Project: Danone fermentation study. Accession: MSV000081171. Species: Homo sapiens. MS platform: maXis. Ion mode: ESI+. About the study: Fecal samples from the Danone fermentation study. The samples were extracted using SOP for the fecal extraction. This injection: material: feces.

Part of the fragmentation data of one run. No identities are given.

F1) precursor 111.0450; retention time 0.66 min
87.0025	12
88.0051	5
95.9766	4
97.0103	16
98.0067	16
104.9528	4
106.0185	7
107.0052	6
108.0193	4
111.0429	100

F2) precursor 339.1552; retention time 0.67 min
236.1245	3
337.1049	100
339.1533	17

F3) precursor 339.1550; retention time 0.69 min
160.0751	9
177.1024	6
178.1083	3
233.0800	2
337.1046	100
339.1562	12

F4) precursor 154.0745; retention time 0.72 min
96.0508	6
105.0385	11
109.0992	9
114.0457	8
125.0574	7
128.0401	8
130.0231	13
131.0314	7
134.0615	26
140.0425	5
152.0664	8
154.0721	100

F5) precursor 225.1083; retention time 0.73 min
119.0482	16
126.0581	29
130.0853	13
140.9949	15
148.9849	16
150.0574	18
154.9418	20
162.0433	16
162.0883	18
164.0732	15
166.0567	17
166.9596	15
191.0566	15
204.0766	14
206.0775	27
207.0989	19
208.0983	14
225.1099	100

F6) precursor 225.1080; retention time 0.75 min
109.0615	10
119.0384	16
127.0670	11
143.9602	9
146.0292	12
160.1162	13
179.9764	15
180.0652	14
186.1255	10
193.0321	12
196.0927	10
197.0750	12
200.9745	9
206.0757	16
207.0629	13
207.1426	12
209.1192	11
225.1099	100

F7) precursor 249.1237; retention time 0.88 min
105.0328	17
117.0590	10
118.0476	12
132.0434	9
132.0750	11
142.0527	10
160.0771	71
163.0321	12
174.0886	12
178.1191	11
195.0487	10
207.0660	11
215.0179	12
229.0837	9
232.0613	11
232.0970	10
234.0500	10
249.1263	100

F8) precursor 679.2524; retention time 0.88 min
126.0519	3
149.0623	4
222.0301	4
243.1056	3
337.1010	29
338.0468	5
338.1089	15
343.1358	3
365.1355	100
365.9237	4
366.1368	31
381.0136	4
389.9771	3
464.1089	4
484.2481	4
593.9390	3
611.2216	4
662.2330	4

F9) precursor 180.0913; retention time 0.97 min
118.0457	9
124.0517	3
125.0607	4
126.1024	3
127.0096	4
134.0263	3
141.0272	4
144.0624	10
151.0708	8
158.0905	4
162.0798	6
168.0898	4
169.0618	3
171.0126	4
171.0873	100
173.0541	9
174.9128	4
180.0905	76

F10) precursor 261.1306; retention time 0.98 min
126.9828	3
132.0455	3
135.0534	3
143.1068	10
144.9946	6
160.0795	3
171.0856	15
172.0767	3
174.0235	4
180.0891	41
217.0725	5
218.0800	6
224.0963	4
243.0277	3
244.1220	3
246.0119	3
259.1057	3
261.1284	100

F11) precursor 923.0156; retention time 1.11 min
246.9213	5
247.9309	13
250.9093	5
256.9693	6
259.9324	4
321.9288	11
340.9397	4
451.9586	8
453.9521	4
545.9474	7
565.9617	9
618.5353	6
675.9877	7
677.9758	34
769.9967	5
789.9879	51
791.0245	4
923.0099	100

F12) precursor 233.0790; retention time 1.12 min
96.0797	5
105.0457	6
125.0474	6
145.0673	6
146.9964	5
157.0665	4
161.1049	6
163.0007	4
165.0251	4
173.0486	7
181.0354	4
196.9672	4
209.0376	6
209.0643	12
215.0176	6
217.1023	5
224.0183	5
233.0805	100

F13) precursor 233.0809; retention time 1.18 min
105.0327	7
106.0388	4
109.0482	5
121.0980	4
143.9597	8
158.9673	5
163.1208	10
173.1157	6
181.0382	7
190.0425	7
191.0250	4
192.0459	8
200.0056	6
202.1169	7
214.0895	4
215.0209	4
218.0726	6
233.0771	100

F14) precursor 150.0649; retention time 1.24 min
97.0185	20
105.0324	100
106.0347	38
109.0626	14
110.9163	16
117.0362	23
121.0627	15
128.0159	28
132.0011	17
135.0999	25
136.0199	27

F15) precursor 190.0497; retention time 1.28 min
85.0306	7
111.0537	17
121.1016	7
129.0634	9
132.0785	6
135.0889	15
144.0414	10
144.9818	7
148.0444	6
152.0492	10
161.0338	9
162.0561	55
166.1181	13
171.0018	6
173.0793	10
176.1049	16
179.0728	8
190.0519	100

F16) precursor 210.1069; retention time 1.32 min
85.0676	13
96.0446	24
104.0578	15
105.0338	100
108.9140	12
112.8773	15
134.0564	15
143.9965	23
149.0597	84
154.0166	17
154.0592	35
161.0454	16
163.1135	18
165.1258	19
171.0608	18
178.1068	28
188.0195	21
196.0646	15

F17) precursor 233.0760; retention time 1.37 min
85.0238	5
115.0098	4
127.0023	5
139.0097	5
146.0598	4
160.9871	5
163.0784	5
168.9137	6
179.1107	5
188.0701	13
197.0147	8
209.0692	4
215.0211	12
215.0581	6
218.0664	7
220.0493	6
230.0793	5
233.0769	100

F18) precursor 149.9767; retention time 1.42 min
81.0350	8
81.0678	5
105.0333	62
122.0172	7
126.9956	10
132.0050	7
149.9751	100

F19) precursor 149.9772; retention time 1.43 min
95.0483	22
105.0335	78
106.0360	12
122.0185	16
123.0136	16
132.0036	24
146.0258	9
149.9769	100

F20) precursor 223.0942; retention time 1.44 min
74.9766	5
84.9590	4
98.9872	4
119.0868	4
133.0729	6
159.9458	4
172.9529	8
175.0287	6
184.0328	8
186.0567	3
190.9589	4
205.0823	5
205.1393	3
213.1007	6
216.9652	4
217.0564	4
217.9717	3
223.0955	100

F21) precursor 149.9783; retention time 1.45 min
87.0217	14
105.0335	35
106.0357	20
118.9410	6
132.0018	17
135.0470	12
149.9764	100

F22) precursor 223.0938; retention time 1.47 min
105.0195	3
106.0350	3
112.0759	4
115.0840	4
120.0798	3
141.9589	3
149.0607	3
194.9894	4
197.0157	3
198.1361	5
202.0742	4
205.0831	3
207.0532	3
207.0962	4
208.0553	3
215.0054	3
219.0148	3
223.0962	100

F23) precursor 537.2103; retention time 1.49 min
160.9989	5
225.1070	12
226.1069	5
227.1280	5
243.0673	10
278.0940	5
325.1995	5
326.0776	7
328.1432	5
337.1056	100
338.1104	19
365.1380	8
377.0966	8
410.1154	8
410.2357	5
490.1302	7
498.5020	9
534.2094	7

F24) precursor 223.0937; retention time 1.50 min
97.9919	2
109.1008	2
119.0879	2
121.1049	2
126.0296	3
139.0092	3
143.9523	2
149.0477	4
166.9874	3
172.0373	4
187.9958	4
188.0746	2
194.0515	3
195.9751	4
205.0402	3
205.0950	3
215.0211	4
223.0917	100

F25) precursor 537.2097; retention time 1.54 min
81.0342	4
149.0834	4
150.0629	4
174.0524	3
193.0360	4
196.9855	4
223.0928	18
225.1073	12
248.0852	3
276.9789	3
291.0685	3
336.0628	4
337.1054	100
338.1067	29
375.1290	4
420.0241	4
488.9579	3
535.2625	3

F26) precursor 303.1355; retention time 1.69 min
160.0700	10
173.0475	9
176.1037	10
180.1033	20
200.1219	11
202.0786	9
209.0063	13
211.0952	16
213.1428	11
229.0850	11
239.1224	11
257.1272	13
265.0164	9
284.0818	12
284.7443	12
294.0931	11
301.1283	9
303.1360	100

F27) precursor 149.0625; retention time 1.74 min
100.0281	16
105.0342	100
107.0734	10
116.0309	11
121.0869	11

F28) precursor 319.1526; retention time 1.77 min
120.0469	5
150.0603	10
151.0616	8
230.0964	6
230.1424	6
231.0752	16
238.0778	12
242.0970	6
259.1151	16
262.1642	6
277.1271	39
278.1300	17
284.1198	10
299.0997	11
300.9200	6
302.1189	14
317.1355	7
319.1517	100

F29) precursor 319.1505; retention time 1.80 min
132.0426	9
149.0557	9
150.0536	16
151.0683	16
160.0738	10
161.0631	11
231.0760	22
246.0896	8
257.0463	9
277.0730	7
277.1292	72
278.1305	9
284.1117	9
290.0563	10
302.1213	32
303.1304	15
317.1469	26
319.1508	100

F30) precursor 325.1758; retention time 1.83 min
83.0490	12
101.0564	16
105.0309	9
147.0800	8
158.0603	7
163.0822	8
178.0934	7
192.0995	7
207.1131	28
208.0767	8
225.1198	9
226.1428	9
245.0673	7
263.1419	8
275.1010	7
283.1723	11
323.1642	14
325.1743	100

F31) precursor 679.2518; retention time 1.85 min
149.0587	5
220.9687	5
238.1553	6
252.1190	6
286.8802	5
337.1049	65
338.1012	9
338.1261	10
365.1349	100
366.1413	27
367.1520	9
442.8362	5
463.0354	6
466.5208	6
508.0114	5
539.1287	6
546.3329	7
662.1876	5

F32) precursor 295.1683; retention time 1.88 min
83.0540	25
105.0686	18
108.0400	24
144.1017	18
145.0193	23
172.9570	32
191.0396	24
195.1105	100
197.0124	50
221.0657	24
223.1043	21
226.0745	24
232.0908	21
236.1561	18
255.0485	21
273.0287	24
278.2789	18
293.1927	35

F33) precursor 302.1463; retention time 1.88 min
120.1109	7
122.0440	6
136.0415	7
137.0593	100
138.0627	9
145.0708	9
184.1242	5
197.0715	6
209.0610	9
232.1354	5
241.0849	8
243.1265	10
244.1101	7
255.1728	6
260.0646	7
282.0927	7
285.1294	7
302.1507	14

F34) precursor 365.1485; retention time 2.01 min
116.0771	72
120.0793	45
139.0585	40
154.0791	42
167.0688	100
180.0943	42
217.0783	45
247.0548	43
251.0779	52
254.0798	57
292.1119	49
302.0979	54
303.1059	42
306.1335	61
345.1199	42
347.1609	69
348.1733	72
363.1670	51

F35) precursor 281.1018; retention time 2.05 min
142.9998	10
153.0529	17
185.0475	9
185.0804	43
188.0703	13
202.0489	11
211.0564	15
223.0521	16
232.0637	13
253.0642	10
259.0614	55
263.0926	12
268.0694	100
269.0757	11
270.0649	14
277.0779	30
278.0813	14
281.1017	10

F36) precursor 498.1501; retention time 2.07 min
96.0770	8
115.0425	12
146.0534	10
150.0613	8
153.0564	19
154.0588	26
170.0558	10
185.0806	100
186.0839	9
197.0818	15
209.0805	18
212.1053	9
227.0901	13
251.1237	16
317.0896	10
423.1661	12
454.7070	9
498.1532	40

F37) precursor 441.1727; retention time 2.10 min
101.0735	7
113.0332	5
146.0604	8
148.0512	8
153.0238	5
189.1584	6
193.0934	5
237.1140	6
245.1090	5
286.1016	5
296.1370	5
299.1913	6
333.1257	11
355.0965	6
391.4015	7
396.7223	6
439.1741	5
441.1740	100

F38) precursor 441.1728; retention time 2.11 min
141.0628	9
158.0655	10
174.0625	10
192.0600	10
195.0298	10
205.1249	11
212.0753	11
223.9821	10
233.0641	11
243.0772	11
244.0366	10
261.1438	10
337.1078	13
341.9088	12
418.8361	10
439.1938	10
439.2198	12
441.1735	100

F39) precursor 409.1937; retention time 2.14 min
130.0517	8
135.0773	11
164.9967	12
235.0461	9
245.0061	9
245.1341	9
251.1035	9
253.1080	11
260.1498	15
278.1617	33
300.1592	10
312.1209	13
314.6639	9
389.0455	8
391.1944	26
394.1968	10
407.1885	9
409.1983	100

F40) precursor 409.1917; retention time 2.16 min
85.0280	9
136.0684	9
138.0646	10
204.0841	9
215.1299	9
230.0996	10
259.0818	13
278.1565	13
290.1509	10
314.0873	8
321.0242	10
336.0426	9
341.2380	10
347.1253	9
372.0378	8
391.1895	45
407.1873	18
409.1934	100

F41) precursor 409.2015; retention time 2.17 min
99.0924	6
129.1056	6
130.0284	7
147.0789	10
184.0853	14
207.0679	5
233.0288	6
233.1519	7
237.1146	5
270.0542	6
320.0677	7
334.2713	5
355.1381	6
389.0970	6
391.1952	30
392.1968	15
393.1976	7
409.2036	100

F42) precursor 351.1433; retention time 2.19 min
161.0622	13
165.0691	22
166.0756	14
169.1058	14
195.0798	28
196.0881	13
206.0923	15
239.1087	25
255.0994	29
269.1192	20
283.0513	29
283.1001	48
284.0976	20
303.1228	21
315.1241	100
331.1285	24
333.1381	22
349.1872	81

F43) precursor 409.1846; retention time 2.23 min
154.0244	5
164.0756	5
175.0741	6
179.0661	5
214.1300	5
226.0857	5
227.0587	5
242.1189	5
257.1505	5
257.1881	5
265.0694	5
296.1251	6
300.9150	5
307.1156	5
323.1085	5
391.1857	5
402.1618	4
409.1857	100

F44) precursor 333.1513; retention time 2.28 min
85.0277	7
125.0588	6
126.0514	6
144.0638	5
149.0582	100
150.0603	21
151.0948	6
181.0499	9
181.0887	7
239.0630	7
262.0703	6
266.0065	6
276.1075	5
282.0839	9
331.0960	10
331.1285	8
331.1610	9
331.2136	8

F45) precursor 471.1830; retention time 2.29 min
149.0609	6
165.9260	5
167.0710	7
185.0379	9
219.0621	7
234.0864	12
255.0551	7
259.0832	6
265.1404	6
277.0986	5
391.1385	8
440.1730	7
445.1285	5
450.2220	5
451.1863	5
460.2069	5
469.1916	7
471.1811	100

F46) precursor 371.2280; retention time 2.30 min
89.0614	60
133.0870	95
134.0872	23
137.0879	11
163.0777	13
174.9666	10
177.1113	29
193.1299	11
212.0911	10
222.0588	12
273.1282	12
283.1035	11
325.1440	10
362.8652	10
369.1509	16
369.2184	12
369.2823	11
371.2245	100

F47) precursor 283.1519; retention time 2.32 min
124.0798	2
126.9516	3
133.1089	2
141.0908	2
153.1338	2
160.1171	2
167.0751	3
180.0742	3
189.1013	3
210.7832	2
221.1178	3
229.0707	2
264.1284	3
265.1398	9
276.1173	3
277.0853	3
281.1373	14
283.1523	100

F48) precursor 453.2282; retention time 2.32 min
127.0415	9
137.0219	13
151.0841	9
163.0722	11
214.0914	8
241.0740	10
281.1453	9
286.1314	8
293.1277	9
302.1521	9
385.1113	14
397.1751	12
409.1554	9
435.2223	31
436.1361	9
451.1565	9
451.2167	15
453.2273	100

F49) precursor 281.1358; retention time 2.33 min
122.0587	11
124.0410	10
181.1572	9
190.0647	9
218.1196	7
222.0643	9
229.0679	11
234.7796	8
235.1794	8
238.0437	8
241.0741	7
244.0286	9
251.1313	7
263.0950	9
264.8296	9
265.1413	30
279.0882	14
281.1382	100

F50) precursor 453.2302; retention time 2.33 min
86.0946	7
131.0517	6
160.9303	8
164.0709	6
175.0888	7
183.1516	7
201.0712	8
225.1079	6
235.1030	6
271.0334	7
302.9195	9
341.6791	7
392.1032	7
406.1052	9
409.1692	7
435.2224	36
451.1950	22
453.2323	100

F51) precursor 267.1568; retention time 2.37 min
111.0428	3
137.0582	3
146.0972	9
149.0647	3
152.0723	4
169.0805	4
178.0493	9
196.1311	3
197.0675	4
204.1510	4
207.1429	6
208.0934	5
209.1130	7
239.0795	4
249.1180	4
250.1023	7
265.0923	5
267.1580	100

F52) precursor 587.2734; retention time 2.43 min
160.8986	4
225.0929	5
225.1391	6
240.1394	5
291.1086	5
324.1229	4
341.1942	5
368.1808	4
387.1602	4
389.1735	9
401.2097	4
412.0260	4
513.1253	4
569.2523	17
570.2543	9
584.2245	6
585.2816	4
587.2695	100

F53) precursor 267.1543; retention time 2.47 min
95.0491	15
123.0481	14
128.0651	10
150.0750	7
167.0697	7
179.0125	9
181.0776	7
182.0241	13
204.0297	8
217.0743	8
221.1335	9
231.1393	8
248.1063	7
249.0890	9
249.1709	7
250.1169	7
265.1404	10
267.1543	100

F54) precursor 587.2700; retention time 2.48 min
147.0449	3
162.0742	2
204.0980	3
225.0910	6
226.0891	2
240.1332	2
258.1454	3
337.1064	3
366.1742	2
477.2136	3
551.2473	4
569.2034	3
569.2619	11
570.2646	8
584.2568	2
585.1974	2
585.2640	3
587.2697	100

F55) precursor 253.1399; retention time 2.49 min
93.0711	10
95.0910	12
125.0677	11
149.0221	9
159.0763	11
193.0596	10
197.1260	11
199.0821	10
201.0917	9
206.1329	11
207.0678	9
221.0477	9
229.0926	11
231.0486	10
233.0552	10
237.1915	12
239.0965	10
253.1382	100

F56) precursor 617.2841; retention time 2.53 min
113.1127	6
168.0851	6
178.0961	7
255.1021	13
297.1125	9
333.1446	8
335.1011	7
337.1096	13
341.0991	6
379.1870	7
446.1454	7
571.2775	8
599.2684	18
600.2691	8
614.2455	7
614.2992	6
615.2707	8
617.2847	100

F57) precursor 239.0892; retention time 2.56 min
105.0338	10
107.0837	9
126.0905	8
137.0734	8
140.0581	9
151.0954	7
159.1216	6
163.0730	21
166.0614	8
171.0584	7
179.1302	11
181.0724	7
182.0830	13
182.9659	10
209.1401	8
220.1360	7
235.0845	12
239.0907	100

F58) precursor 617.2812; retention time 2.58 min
186.0896	2
219.0613	2
240.1337	2
255.0993	4
258.1382	2
297.1124	5
337.1023	2
368.1856	3
396.1843	2
438.2014	2
473.2399	2
509.2302	2
571.2698	3
599.2725	10
600.2778	7
601.2844	2
615.2778	3
617.2828	100

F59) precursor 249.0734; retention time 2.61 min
84.9608	9
101.0673	7
117.9936	9
119.0477	7
121.0715	9
145.0651	9
159.0853	8
173.0580	10
186.0919	8
189.0910	8
194.0508	8
203.0702	10
203.1396	7
213.1245	9
214.0390	8
226.1274	8
230.1249	8
249.0710	100

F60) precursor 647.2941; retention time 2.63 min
163.0547	3
166.0986	7
171.1008	4
285.1087	5
313.1115	4
327.1124	5
328.1302	5
337.1037	100
338.1056	10
343.0954	4
365.1397	3
505.1359	3
538.1984	6
539.2614	7
611.2581	4
629.2712	6
630.2776	4
647.2931	57

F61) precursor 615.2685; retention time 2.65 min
255.1010	20
256.1113	8
263.1443	8
265.1388	9
266.1433	8
297.1120	11
299.1476	12
337.1090	12
368.1795	8
396.1736	8
507.2230	21
597.2558	11
599.2640	18
600.2784	14
612.2217	10
612.2577	11
613.3169	8
615.2633	100

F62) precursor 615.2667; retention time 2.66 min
147.1255	9
166.0988	11
181.0475	10
192.1163	11
209.0767	10
223.0790	10
233.0455	10
243.0730	10
249.1655	9
255.1004	23
297.1140	25
299.1413	10
311.1423	10
479.2403	10
567.2562	10
597.2339	16
613.2137	11
615.2667	100

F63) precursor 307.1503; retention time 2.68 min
86.0961	11
121.8595	8
125.0971	9
150.0576	8
185.0624	8
195.0250	7
215.0211	12
217.1637	8
234.0728	8
235.0979	11
243.0323	8
259.1778	7
262.1383	7
285.1195	8
289.1420	13
305.1226	11
305.1726	11
307.1531	100

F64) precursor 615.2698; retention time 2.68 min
149.0592	14
212.1403	13
255.1040	27
260.1005	14
298.1208	14
301.1554	16
318.0375	14
322.1109	15
507.2255	17
522.2760	17
525.2276	23
579.2546	14
598.2539	14
599.2709	18
612.2789	23
612.3123	19
613.2964	23
615.2673	100

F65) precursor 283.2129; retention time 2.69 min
83.0862	6
104.1055	8
112.0878	74
113.0909	7
116.9694	7
123.0423	24
124.0470	8
167.0689	13
173.0488	6
185.0528	6
190.0923	6
194.1286	7
215.0252	7
216.0219	8
251.1221	23
262.0424	8
264.1522	6
283.2101	100

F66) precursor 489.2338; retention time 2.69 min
136.0688	8
147.1237	10
168.0943	6
217.0752	9
219.0693	6
223.0782	15
237.0622	5
237.0950	6
251.1322	8
255.1026	19
260.1295	6
291.1380	5
297.1079	11
315.1248	5
424.2531	5
455.1851	7
487.2186	8
489.2346	100

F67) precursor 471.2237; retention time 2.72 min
98.0590	2
121.0667	1
157.1082	10
158.1125	3
176.1056	2
195.0752	2
223.0746	7
253.0855	6
255.1008	19
256.1022	1
265.0828	1
295.0936	1
296.1000	2
297.1118	17
298.1157	2
315.1243	11
316.1230	2
471.2245	100

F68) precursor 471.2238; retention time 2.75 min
98.0604	5
131.1301	2
157.1099	11
175.0734	2
181.0620	2
195.0742	3
197.0915	2
223.0762	5
253.0856	3
255.1026	9
265.1435	2
295.0963	4
297.1140	8
315.1197	6
323.0875	2
349.1883	2
469.2845	2
471.2223	100

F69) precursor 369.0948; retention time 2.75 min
84.0796	5
87.0456	5
137.0602	6
148.0509	5
179.0363	5
181.0652	8
191.0717	5
217.0411	5
236.1416	9
238.1401	6
239.1768	5
325.2218	6
336.8001	6
351.2265	5
360.1024	8
367.2065	23
367.2539	6
369.0945	100

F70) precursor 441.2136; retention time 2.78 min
97.0804	1
98.0587	6
114.0949	1
115.0859	3
140.0794	3
157.1092	10
158.1142	1
176.1128	2
207.0818	1
223.0753	7
225.0911	16
226.0956	3
239.1042	2
267.1000	9
283.0934	1
285.1066	5
286.1201	2
441.2134	100

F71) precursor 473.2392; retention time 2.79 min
114.1025	7
131.1253	9
137.0656	7
167.0900	6
213.0984	6
223.0802	13
240.0734	7
255.1034	23
256.1077	13
267.1554	10
297.1129	28
315.1236	7
316.1223	7
331.1604	7
414.1929	6
456.1825	6
471.2263	45
473.2406	100

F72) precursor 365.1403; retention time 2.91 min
105.0338	2
133.0714	4
149.0591	3
168.0747	3
175.0712	3
181.0500	3
215.1270	2
218.1263	3
227.0363	3
236.1399	6
237.0340	2
281.1173	2
286.0970	2
302.9513	3
347.2322	3
348.1718	3
349.2025	2
365.1349	100

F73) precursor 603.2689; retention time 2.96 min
209.0516	7
227.0594	7
245.0681	27
261.1375	5
263.0803	36
265.1426	8
285.1118	5
307.1470	6
340.1604	6
365.1365	8
401.1669	5
415.1609	100
416.1650	13
417.1871	5
419.1635	16
433.1731	7
489.2302	5
601.2363	6

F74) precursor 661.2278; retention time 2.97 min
107.0475	20
163.0741	4
189.0565	6
207.0817	8
208.0889	5
224.0805	4
225.0898	65
226.0938	8
239.1049	5
267.1019	11
285.1111	100
286.1171	18
295.0935	18
296.0988	5
313.1048	36
314.1095	10
331.1609	4
403.1403	4
